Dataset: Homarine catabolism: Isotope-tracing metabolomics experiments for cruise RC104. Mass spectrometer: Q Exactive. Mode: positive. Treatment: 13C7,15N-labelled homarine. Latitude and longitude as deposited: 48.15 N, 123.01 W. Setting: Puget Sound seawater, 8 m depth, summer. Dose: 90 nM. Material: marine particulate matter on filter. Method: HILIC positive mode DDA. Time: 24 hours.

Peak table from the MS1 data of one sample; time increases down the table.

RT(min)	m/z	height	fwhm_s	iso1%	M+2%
5.69	420.0058	6.6e3	25	-	-
5.69	79.0423	6.1e3	11	-	-
5.71	404.0320	2.2e4	38	-	-
5.71	146.0422	2.1e4	15	-	-
5.71	208.9183	2.1e4	30	-	-
5.71	129.0660	8.4e3	45	-	-
5.71	478.2798	8.2e3	31	-	-
5.71	83.0467	7.2e3	19	-	-
5.74	148.9934	5.2e4	65	-	-
5.74	142.0683	2.4e4	9	-	-
5.74	229.1991	9.7e3	91	-	-
5.74	493.3269	9.5e3	81	-	-
5.74	262.1437	8.4e3	17	-	-
5.74	181.1699	7.7e3	25	-	-
5.74	272.2581	7.4e3	9	-	-
5.75	138.0443	3.0e4	12	-	-
5.75	83.0560	2.4e4	25	-	-
5.75	145.0608	2.2e4	12	-	-
5.75	145.0895	1.2e4	9	-	-
5.75	278.2113	8.9e3	103	-	-
5.75	289.1755	8.0e3	8	-	-
5.75	103.9559	7.3e3	99	-	-
5.75	187.1441	6.7e3	7	-	-
5.75	284.2945	6.0e3	14	-	-
5.78	123.9409	4.0e4	55	-	-
5.78	146.5324	2.4e4	7	-	-
5.78	124.0952	1.2e4	20	-	-
5.78	304.2844	8.2e3	96	-	-
5.78	313.1432	7.8e3	156	-	-
5.78	512.0856	7.7e3	24	-	-
5.78	272.2944	6.8e3	12	-	-
5.78	125.0823	6.5e3	16	-	-
5.78	124.0768	6.2e3	9	-	-
5.78	247.8842	5.9e3	14	-	-
5.80	396.3945	1.4e4	21	-	-
5.80	183.1604	1.1e4	21	-	-
5.82	228.2322	1.6e4	15	-	-
5.82	176.1070	1.3e4	19	-	-
5.82	112.0953	1.2e4	73	-	-
5.82	399.3577	9.7e3	13	-	-
5.82	140.1069	8.5e3	31	-	-
5.85	520.3548	5.3e4	63	-	-
5.85	176.0352	4.4e4	22	-	-
5.85	312.2294	1.4e4	48	-	-
5.85	247.1651	7.8e3	9	-	-
5.87	315.3004	1.6e4	32	-	-
5.87	215.0880	1.0e4	30	-	-
5.89	536.1651	1.4e4	47	-	-
5.89	708.5111	1.3e4	52	-	-
5.89	192.0090	1.2e4	9	-	-
5.89	332.1853	1.1e4	41	-	-
5.89	188.0244	1.1e4	56	-	-
5.91	192.9444	4.6e4	41	-	-
5.91	358.2334	2.0e4	34	-	-
5.91	171.0798	1.3e4	15	-	-
5.91	89.0796	1.1e4	13	-	-
5.93	101.1077	1.9e4	202	-	-
5.93	75.0559	1.7e4	30	-	-
5.93	217.0888	1.4e4	18	-	-
5.95	145.9107	2.1e4	12	-	-
5.95	428.2752	2.0e4	30	-	-
5.95	371.3266	1.8e4	22	-	-
5.97	319.0545	3.4e4	101	-	-
5.97	385.9751	1.4e4	27	-	-
6.00	147.0826	4.2e4	17	-	-
6.00	69.0454	3.2e4	48	-	-
6.00	98.9846	2.7e4	17	-	-
6.00	226.1801	1.9e4	35	-	-
6.00	235.0803	1.5e4	216	-	-
6.02	141.0643	1.8e4	17	-	-
6.02	158.1174	1.7e4	22	-	-
6.04	189.1046	3.8e4	17	-	-
6.04	196.0039	3.2e4	26	-	-
6.04	146.1035	2.9e4	30	-	-
6.04	146.0475	2.8e4	11	-	-
6.04	228.0685	1.9e4	10	-	-
6.06	122.5473	4.4e4	7	-	-
6.06	144.6212	2.8e4	9	-	-
6.08	136.0214	1.8e4	10	-	-
6.10	283.1229	3.5e4	14	-	-
6.10	197.1114	3.4e4	18	-	-
6.10	67.0424	3.2e4	12	-	-
6.10	99.0823	2.8e4	20	-	-
6.10	60.0582	2.3e4	30	-	-
6.10	78.0344	2.3e4	18	-	-
6.10	215.0894	2.2e4	22	-	-
6.12	202.1219	4.3e4	20	-	-
6.12	336.3257	2.3e4	38	-	-
6.12	234.1852	1.9e4	34	-	-
6.12	312.2294	1.7e4	33	-	-
6.14	99.0760	5.0e4	16	-	-
6.14	124.0710	4.2e4	22	-	-
6.14	96.0448	4.1e4	28	-	-
6.14	95.0555	3.8e4	19	-	-
6.14	219.0796	2.4e4	28	-	-
6.14	260.1507	2.2e4	19	-	-
6.14	104.0373	2.0e4	25	-	-
6.16	162.1277	3.4e4	16	-	-
6.16	117.0775	2.0e4	12	-	-
6.18	340.2673	4.6e4	77	-	-
6.18	144.6215	3.6e4	24	-	-
6.18	145.6211	3.5e4	14	-	-
6.18	202.1281	3.3e4	28	-	-
6.18	95.0690	2.8e4	25	-	-
6.18	98.0719	1.9e4	11	-	-
6.20	160.0368	4.3e4	14	-	-
6.20	291.1435	3.3e4	21	-	-
6.20	492.3236	3.3e4	98	-	-
6.20	146.0488	3.0e4	17	-	-
6.20	73.0767	2.3e4	7	-	-
6.20	60.0451	2.1e4	57	-	-
6.22	240.1423	3.9e4	43	-	-
6.22	256.1654	3.1e4	46	-	-
6.22	277.9220	2.6e4	14	-	-
6.22	205.1319	2.5e4	14	-	-
6.22	99.0670	2.2e4	18	-	-
6.22	99.0715	1.5e4	35	-	-
6.24	147.0826	4.3e4	9	-	-
6.24	85.0560	2.4e4	24	-	-
6.27	138.0844	3.4e4	26	-	-
6.27	124.0773	2.4e4	34	-	-
6.27	91.0422	1.8e4	17	-	-
6.27	371.3265	1.4e4	31	-	-
6.29	138.4754	3.6e4	8	-	-
6.29	158.1175	3.5e4	22	-	-
6.29	339.3448	3.2e4	92	-	-
6.31	167.0541	1.7e4	18	-	-
6.31	164.1362	1.3e4	54	-	-
6.33	261.1208	2.4e4	46	-	-
6.33	145.9825	2.1e4	6	-	-
6.33	521.3583	1.8e4	22	-	-
6.33	146.2002	1.7e4	13	-	-
6.33	212.1492	9.8e3	24	-	-
6.35	84.0579	3.9e4	6	-	-
6.35	165.1467	2.0e4	27	-	-
6.35	198.1277	2.0e4	73	-	-
6.35	355.3679	1.7e4	18	-	-
6.35	256.2634	1.5e4	17	-	-
6.37	103.0870	2.1e4	93	-	-
6.37	138.0848	1.7e4	11	-	-
6.37	193.1335	1.7e4	17	-	-
6.37	98.0717	1.4e4	50	-	-
6.37	232.9369	1.4e4	16	-	-
6.37	95.0860	9.5e3	48	-	-
6.39	179.1624	1.7e4	53	-	-
6.39	144.1383	1.4e4	19	-	-
6.39	131.1180	1.3e4	83	-	-
6.39	142.1227	1.2e4	60	-	-
6.39	475.2973	8.2e3	20	-	-
6.41	145.9855	2.6e4	169	-	-
6.41	290.2687	2.2e4	23	-	-
6.41	228.0687	1.8e4	23	-	-
6.43	708.5110	1.3e4	18	-	-
6.43	74.0607	1.3e4	13	-	-
6.43	151.0116	1.3e4	20	-	-
6.43	179.0637	1.1e4	11	-	-
6.43	215.0892	1.1e4	17	-	-
6.43	213.9311	6.0e3	9	-	-
6.46	244.2634	1.7e4	24	-	-
6.46	358.2334	1.6e4	17	-	-
6.46	324.2166	1.4e4	23	-	-
6.46	536.1652	1.2e4	29	-	-
6.46	224.1645	1.2e4	74	-	-
6.46	102.0666	8.5e3	32	-	-
6.46	146.0492	7.7e3	13	-	-
6.48	136.0215	1.4e4	19	-	-
6.48	216.0665	1.1e4	22	-	-
6.48	316.2845	1.0e4	24	-	-
6.48	130.9666	1.0e4	12	-	-
6.48	93.0219	9.7e3	19	-	-
6.48	247.1651	9.2e3	12	-	-
6.48	156.1494	7.5e3	12	-	-
6.48	113.0712	6.9e3	75	-	-
6.50	69.0454	2.6e4	63	-	-
6.50	138.0253	9.5e3	9	-	-
6.52	285.2000	3.9e4	104	-	-
6.52	195.1226	1.8e4	7	-	-
6.52	96.0642	1.3e4	16	-	-
6.52	187.1264	7.0e3	25	-	-
6.52	227.1541	6.3e3	62	-	-
6.55	226.1801	1.3e4	69	-	-
6.55	138.4755	1.1e4	8	-	-
6.55	330.2636	9.5e3	39	-	-
6.55	278.2114	9.1e3	23	-	-
6.55	180.1019	9.0e3	21	-	-
6.55	83.2570	8.0e3	7	-	-
6.55	293.8956	6.9e3	12	-	-
6.57	86.0799	1.5e4	17	-	-
6.57	182.1022	1.1e4	19	-	-
6.57	367.3317	1.0e4	16	-	-
6.57	156.1020	9.8e3	7	-	-
6.57	124.0952	7.8e3	9	-	-
6.59	343.2953	4.0e4	193	-	-
6.59	128.0706	8.4e3	25	-	-
6.59	103.0506	7.7e3	12	-	-
6.59	140.0818	6.1e3	12	-	-
6.61	341.0365	8.4e3	15	-	-
6.63	396.3947	1.2e4	24	-	-
6.63	122.0877	7.9e3	18	-	-
6.63	73.0403	7.6e3	38	-	-
